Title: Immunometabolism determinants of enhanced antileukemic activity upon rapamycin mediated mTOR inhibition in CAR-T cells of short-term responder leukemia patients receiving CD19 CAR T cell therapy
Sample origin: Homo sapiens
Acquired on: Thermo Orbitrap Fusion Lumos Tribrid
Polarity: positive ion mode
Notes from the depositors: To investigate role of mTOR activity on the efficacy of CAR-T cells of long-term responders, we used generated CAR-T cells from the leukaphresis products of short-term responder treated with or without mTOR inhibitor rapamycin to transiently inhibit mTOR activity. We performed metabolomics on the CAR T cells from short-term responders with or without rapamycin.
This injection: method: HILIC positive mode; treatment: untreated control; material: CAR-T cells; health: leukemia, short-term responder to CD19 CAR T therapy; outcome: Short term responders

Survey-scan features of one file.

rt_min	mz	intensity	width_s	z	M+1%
6.30	152.0706	1.3e5	11	-	-
6.31	197.1647	1.7e5	4	-	-
6.32	90.0549	8.0e5	4	-	-
6.32	81.0447	7.5e5	2	-	-
6.32	665.5311	3.8e5	15	-	-
6.32	336.3262	2.3e5	73	-	-
6.33	226.1803	3.5e5	72	-	-
6.33	148.1120	2.2e5	26	-	-
6.33	607.5572	1.9e5	18	-	-
6.35	153.1386	1.5e5	17	-	-
6.35	113.0597	1.4e5	11	-	-
6.36	605.5503	1.6e6	22	1	45
6.36	742.5376	1.1e6	23	-	-
6.36	97.0760	6.2e5	5	-	-
6.36	604.5383	4.2e5	21	-	-
6.36	82.9519	1.9e5	18	-	-
6.36	610.1841	1.4e5	8	-	-
6.37	647.4586	6.1e5	71	-	-
6.37	311.1855	2.3e5	70	-	-
6.37	681.4846	1.7e5	7	-	-
6.38	210.1601	2.9e5	44	-	-
6.39	678.5065	1.1e6	14	-	-
6.39	120.0807	6.7e5	23	-	-
6.39	97.0648	4.0e5	76	-	-
6.39	601.5193	2.3e5	10	1	39
6.40	603.5349	1.0e6	22	-	-
6.41	205.1700	1.3e5	35	-	-
6.43	100.0757	6.7e5	5	-	-
6.43	512.4154	1.4e5	60	-	-
6.44	97.0760	6.6e5	10	-	-
6.44	136.0618	6.3e5	68	-	-
6.44	138.0913	5.0e5	54	-	-
6.44	679.5099	5.0e5	15	-	-
6.45	81.0447	7.9e5	9	-	-
6.45	743.5412	5.7e5	21	-	-
6.45	203.2199	1.7e5	107	-	-
6.46	102.1308	5.6e5	14	-	-
6.46	137.0709	1.3e5	8	-	-
6.47	106.0862	3.1e5	30	-	-
6.48	90.0549	6.8e5	31	-	-
6.48	648.4621	3.4e5	28	-	-
6.48	415.2116	2.8e5	67	-	-
6.48	209.1536	1.5e5	21	-	-
6.48	139.0502	1.4e5	64	-	-
6.49	75.0997	7.9e5	3	-	-
6.49	194.1176	1.3e5	24	-	-
6.49	96.0556	1.7e5	25	-	-
6.49	152.0473	1.6e5	44	-	-
6.49	591.5345	1.4e5	20	-	-
6.49	195.1379	1.4e5	63	-	-
6.50	120.0807	9.5e5	9	-	-
6.50	102.1220	1.9e5	5	-	-
6.51	211.9931	2.2e5	61	-	-
6.52	100.0757	6.3e5	8	-	-
6.52	648.4938	1.4e5	7	-	-
6.54	454.4255	1.9e5	45	-	-
6.55	121.9661	1.4e6	2	-	-
6.55	144.9888	3.3e5	10	-	-
6.56	123.9643	6.5e5	37	-	-
6.58	123.0553	1.7e5	41	-	-
6.58	230.0039	1.6e5	29	-	-
6.58	168.9825	1.6e5	16	-	-
6.59	121.9661	1.6e6	6	-	-
6.59	162.0661	3.2e5	56	-	-
6.59	741.5248	1.6e5	6	-	-
6.59	702.2132	1.6e5	18	-	-
6.60	103.9553	1.6e6	6	-	-
6.60	717.5256	5.1e5	21	-	-
6.60	185.9587	4.4e5	5	-	-
6.60	266.9252	4.4e5	6	-	-
6.60	268.9233	3.8e5	6	-	-
6.60	145.9792	3.7e5	6	-	-
6.61	577.5188	1.2e6	22	-	-
6.61	81.0447	7.8e5	5	-	-
6.62	102.1313	5.9e5	13	-	-
6.62	196.1808	1.6e5	11	-	-
6.63	120.0807	1.2e6	5	-	-
6.63	716.5221	1.1e6	24	-	-
6.63	210.0091	2.9e5	50	-	-
6.63	575.5033	2.2e5	24	-	-
6.64	229.0038	1.2e6	87	-	-
6.64	397.9629	1.4e5	24	-	-
6.64	724.5267	1.4e5	37	-	-
6.65	75.0997	9.8e5	6	-	-
6.65	97.0760	7.5e5	11	-	-
6.66	253.0206	6.6e5	82	-	-
6.66	578.5224	4.6e5	20	-	-
6.66	88.1120	3.9e5	22	-	-
6.66	250.0253	3.7e5	70	-	-
6.67	87.0916	2.7e5	55	-	-
6.67	109.1012	2.4e5	43	-	-
6.68	120.0807	1.4e6	3	-	-
6.69	81.0447	7.3e5	4	-	-
6.70	187.9569	1.6e5	5	-	-
6.71	112.0393	3.7e5	67	-	-
6.72	102.1329	3.2e5	3	-	-
6.72	704.5210	2.1e5	20	-	-
6.72	100.0757	6.6e5	5	-	-
6.72	74.0985	3.4e5	9	-	-
6.72	124.0757	2.0e5	26	-	-
6.72	137.0709	1.4e5	31	-	-
6.73	102.1309	5.8e5	17	-	-
6.73	271.0144	4.2e5	62	-	-
6.73	178.2882	2.0e5	7	-	-
6.73	254.0179	1.9e5	49	-	-
6.73	81.0699	1.4e5	24	-	-
6.74	120.0807	1.6e6	4	-	-
6.74	154.0611	1.5e5	22	-	-
6.75	118.1226	1.1e6	10	-	-
6.77	113.0457	2.5e5	55	-	-
6.77	107.0855	2.0e5	17	-	-
6.77	119.0855	1.6e5	31	-	-
6.78	344.2279	1.7e5	71	-	-
6.78	103.1336	1.4e5	9	-	-
6.78	312.1557	1.3e5	15	-	-
6.79	118.1226	1.2e6	2	-	-
6.79	100.0757	6.3e5	8	-	-
6.79	360.3625	2.0e5	51	-	-
6.79	242.2844	1.4e5	66	-	-
6.79	354.3365	1.4e5	13	-	-
6.80	690.5062	8.9e5	22	-	-
6.80	276.1959	3.2e5	40	-	-
6.80	549.4875	2.6e5	17	-	-
6.80	337.1431	1.7e5	62	-	-
6.82	150.1125	2.1e5	18	-	-
6.83	691.5097	3.7e5	19	-	-
6.83	736.5423	1.3e5	14	1	54
6.84	121.9661	1.0e6	3	-	-
6.85	230.2480	1.9e5	21	-	-
6.85	211.1804	1.4e5	43	-	-
6.86	97.0760	6.1e5	12	-	-
6.86	147.0916	1.6e5	16	-	-
6.86	254.1751	1.4e5	8	-	-
6.87	186.9931	1.9e5	16	-	-
6.87	84.0444	1.4e5	74	-	-
6.88	121.9661	9.5e5	8	-	-
6.88	144.9887	2.7e5	13	-	-
6.88	217.1047	1.9e5	17	-	-
6.89	87.0552	8.0e5	3	-	-
6.89	268.9234	3.1e5	10	-	-
6.89	208.9986	1.5e5	22	-	-
6.90	75.0997	1.0e6	3	-	-
6.90	693.5246	2.3e5	14	-	-
6.90	364.1423	2.2e5	57	-	-
6.90	139.0754	1.8e5	17	-	-
6.90	143.1180	1.5e5	10	-	-
6.92	139.1230	8.5e5	38	-	-
6.92	101.1074	5.0e5	30	-	-
6.92	88.0504	4.6e5	2	-	-
6.92	146.0448	1.6e5	14	-	-
6.92	262.1915	1.6e5	20	-	-
6.93	102.0913	4.3e5	131	-	-
6.93	111.0916	2.8e5	77	-	-
6.93	141.0659	2.2e5	28	-	-
6.93	125.0903	2.0e5	84	-	-
6.93	163.1230	1.7e5	35	-	-
6.93	153.0910	1.6e5	51	-	-
6.93	268.9985	1.4e5	27	-	-
6.94	100.0757	5.7e5	22	-	-
6.94	88.0756	5.2e5	4	-	-
6.94	692.5208	4.6e5	16	-	-
6.94	104.1069	2.0e5	34	-	-
6.96	88.0505	1.1e6	5	-	-
6.96	121.0841	2.8e5	20	-	-
6.96	346.1315	1.6e5	57	-	-
6.96	81.0447	7.4e5	8	-	-
6.97	99.0917	1.5e5	25	-	-
6.98	102.0550	2.8e5	52	-	-
6.98	816.7013	2.5e5	12	-	-
6.98	811.6682	2.0e5	8	-	-
6.98	100.0393	1.4e5	23	-	-
6.99	706.5891	3.4e5	35	1	24
6.99	103.1247	2.2e5	50	-	-
6.99	785.6521	1.4e5	16	-	-
7.00	813.6834	1.6e6	16	1	50
7.00	247.1667	1.0e6	27	1	13
7.00	228.0198	9.4e5	96	-	-
7.00	102.1316	5.6e5	16	-	-
7.00	787.6678	3.7e5	25	1	44
7.00	102.1326	3.5e5	13	-	-
7.00	725.5568	2.0e5	31	-	-
7.01	136.0950	7.9e5	4	-	-
7.01	74.0988	3.1e5	11	-	-
7.01	85.0284	1.5e5	27	-	-
7.02	129.1022	1.0e6	12	-	-
7.02	815.6964	5.5e5	32	-	-
7.02	92.0369	4.1e5	55	-	-
7.02	134.0964	1.6e5	35	-	-
7.02	125.0233	1.4e5	30	-	-
7.03	159.0764	1.6e6	27	1	7
7.03	111.0553	1.5e6	8	-	-
7.03	73.0760	5.3e5	10	-	-
7.03	137.1073	5.3e5	22	-	-
7.03	90.0913	3.1e5	5	-	-
7.03	717.5900	1.8e5	37	-	-
7.03	432.2801	1.6e5	18	-	-
7.03	152.1070	1.5e5	8	-	-
7.03	186.1601	1.3e5	17	-	-
7.04	689.5589	3.4e5	28	-	-
7.04	114.0662	2.2e5	18	-	-
